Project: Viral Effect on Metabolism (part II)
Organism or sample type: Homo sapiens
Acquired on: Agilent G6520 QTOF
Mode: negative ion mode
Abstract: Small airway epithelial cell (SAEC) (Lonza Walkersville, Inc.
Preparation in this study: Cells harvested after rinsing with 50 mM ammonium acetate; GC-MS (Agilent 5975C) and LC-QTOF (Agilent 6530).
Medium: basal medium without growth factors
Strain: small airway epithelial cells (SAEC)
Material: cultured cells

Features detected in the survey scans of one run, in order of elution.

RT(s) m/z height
261 165.020 9.1e2
262 194.056 1.2e3
262 291.096 9.6e2
264 192.902 1.0e3
264 152.035 8.1e2
264 168.982 7.8e2
265 176.983 1.6e3
266 248.049 1.7e3
266 119.976 1.0e3
266 276.051 8.1e2
266 157.031 8.0e2
267 250.026 8.8e2
268 447.268 8.0e2
269 135.971 1.7e3
269 262.074 1.3e3
269 287.101 1.1e3
269 780.033 7.9e2
270 269.244 1.2e3
270 132.996 1.0e3
270 315.250 9.5e2
270 249.974 7.7e2
271 210.922 1.3e3
271 351.092 1.2e3
271 244.985 8.4e2
271 334.143 8.3e2
272 580.963 9.7e2
272 156.953 9.1e2
272 297.152 7.7e2
274 173.957 1.3e3
274 307.011 1.2e3
275 271.008 1.1e3
276 213.186 1.2e3
277 248.053 1.3e3
277 257.046 1.1e3
278 605.997 1.1e3
278 286.909 1.1e3
278 285.267 8.5e2
279 262.070 9.0e2
279 250.035 7.6e2
280 344.981 1.2e3
